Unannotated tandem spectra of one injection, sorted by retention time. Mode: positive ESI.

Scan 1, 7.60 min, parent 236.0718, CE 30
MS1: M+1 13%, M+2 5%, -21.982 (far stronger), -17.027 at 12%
 m/z (Th) abundance
-------------------
 126.1279       172
 141.0005        56
 190.1263      1000
 219.0480       135
 236.0719        87

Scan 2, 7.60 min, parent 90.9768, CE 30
 m/z (Th) abundance
-------------------
  53.2724      1000
  54.4919       989
  60.0481       953
  82.4821       952

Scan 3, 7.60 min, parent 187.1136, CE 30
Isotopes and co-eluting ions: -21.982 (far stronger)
 m/z (Th) abundance
-------------------
 125.0211      1000
 143.0321        21
 187.1129       349

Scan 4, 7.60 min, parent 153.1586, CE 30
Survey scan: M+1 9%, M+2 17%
 m/z (Th) abundance
-------------------
  85.0285       574
 153.1585      1000

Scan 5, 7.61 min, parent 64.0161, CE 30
 m/z (Th) abundance
-------------------
  61.9761      1000

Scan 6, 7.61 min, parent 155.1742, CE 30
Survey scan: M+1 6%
 m/z (Th) abundance
-------------------
  87.0442       359
 155.1741      1000

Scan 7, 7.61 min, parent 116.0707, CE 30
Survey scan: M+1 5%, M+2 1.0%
 m/z (Th) abundance
-------------------
  70.0653      1000
 116.0708       262

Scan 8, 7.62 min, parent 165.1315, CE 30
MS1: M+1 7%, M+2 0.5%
 m/z (Th) abundance
-------------------
  85.0286        21
 103.0391       148
 105.1103        39
 165.1315      1000

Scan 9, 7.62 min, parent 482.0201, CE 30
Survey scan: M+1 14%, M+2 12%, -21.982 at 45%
 m/z (Th) abundance
-------------------
 104.9925       129
 120.9696        21
 142.9387      1000
 165.0136        50
 168.0452        31
 200.0177        62
 241.0120       142
 257.0069        24
 273.0016        36
 304.9917        40
 319.9665        46
 336.9636        64
 418.0220        27
 482.0200       519

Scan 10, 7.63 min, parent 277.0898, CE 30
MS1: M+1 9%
 m/z (Th) abundance
-------------------
 197.0481         6
 277.0896      1000

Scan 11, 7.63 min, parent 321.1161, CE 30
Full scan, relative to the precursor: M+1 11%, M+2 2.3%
 m/z (Th) abundance
-------------------
  80.2750        11
 321.1158      1000

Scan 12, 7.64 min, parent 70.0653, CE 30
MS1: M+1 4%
 m/z (Th) abundance
-------------------
  68.0496        19
  70.0652      1000

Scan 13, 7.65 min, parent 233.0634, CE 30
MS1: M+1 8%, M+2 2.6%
 m/z (Th) abundance
-------------------
 233.0079         7
 233.0634      1000

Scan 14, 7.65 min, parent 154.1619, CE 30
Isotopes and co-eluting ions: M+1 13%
 m/z (Th) abundance
-------------------
  86.0317         5
  87.0442        67
 154.1619      1000

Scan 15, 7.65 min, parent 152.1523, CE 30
 m/z (Th) abundance
-------------------
  85.0286         5
 152.1522      1000

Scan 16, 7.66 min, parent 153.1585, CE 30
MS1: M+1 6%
 m/z (Th) abundance
-------------------
  66.1156       205
  68.1296       146
 153.1585      1000

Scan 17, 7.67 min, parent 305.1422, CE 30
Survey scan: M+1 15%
 m/z (Th) abundance
-------------------
 143.0891        82
 169.0685        11
 187.0795         6
 305.1420      1000

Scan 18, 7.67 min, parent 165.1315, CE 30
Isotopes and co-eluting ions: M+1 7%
 m/z (Th) abundance
-------------------
  85.0285        24
 103.0391       155
 105.1103        38
 165.1315      1000

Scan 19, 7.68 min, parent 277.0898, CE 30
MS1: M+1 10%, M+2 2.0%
 m/z (Th) abundance
-------------------
 277.0188         7
 277.0896      1000
 277.1609         7

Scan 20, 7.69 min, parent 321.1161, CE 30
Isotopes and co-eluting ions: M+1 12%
 m/z (Th) abundance
-------------------
 216.0481         6
 321.1158      1000

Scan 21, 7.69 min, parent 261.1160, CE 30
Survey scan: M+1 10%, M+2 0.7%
 m/z (Th) abundance
-------------------
  99.0629        65
 169.0685        37
 187.0791         8
 261.1159      1000

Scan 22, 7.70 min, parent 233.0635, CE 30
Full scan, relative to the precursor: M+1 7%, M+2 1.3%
 m/z (Th) abundance
-------------------
 214.8031        10
 233.0634      1000

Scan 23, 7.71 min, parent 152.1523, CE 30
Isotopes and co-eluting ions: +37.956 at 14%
 m/z (Th) abundance
-------------------
  79.0541         7
  88.0735        20
 106.0841        15
 152.1522      1000

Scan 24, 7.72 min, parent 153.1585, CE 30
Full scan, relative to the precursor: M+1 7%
 m/z (Th) abundance
-------------------
  66.1155       196
  68.1296       154
 153.1585      1000

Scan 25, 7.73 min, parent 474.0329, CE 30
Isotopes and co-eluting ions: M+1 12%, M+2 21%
 m/z (Th) abundance
-------------------
 332.0566      1000

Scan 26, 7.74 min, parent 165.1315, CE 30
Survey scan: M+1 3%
 m/z (Th) abundance
-------------------
  85.0285        23
 103.0391       136
 105.1101        29
 148.0873        11
 165.1315      1000

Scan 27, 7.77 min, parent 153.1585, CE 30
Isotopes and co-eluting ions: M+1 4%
 m/z (Th) abundance
-------------------
  66.1156       191
  68.1296       147
 153.1585      1000

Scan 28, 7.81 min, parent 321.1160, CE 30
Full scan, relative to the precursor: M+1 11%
 m/z (Th) abundance
-------------------
 321.1158      1000
 321.2045         7

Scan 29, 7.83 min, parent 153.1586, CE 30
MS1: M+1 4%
 m/z (Th) abundance
-------------------
  94.0654         7
 125.0964         7
 153.1586      1000

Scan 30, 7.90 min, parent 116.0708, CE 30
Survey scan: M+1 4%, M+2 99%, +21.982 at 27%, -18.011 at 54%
 m/z (Th) abundance
-------------------
  70.0653      1000
 116.0708       248

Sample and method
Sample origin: Arabidopsis thaliana
MS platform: Thermo Q Exactive HF hybrid Orbitrap
Method: HILIC amide, positive mode
Material: plant tissue
Title: Arabidopsis Nit1 knockout metabolomics
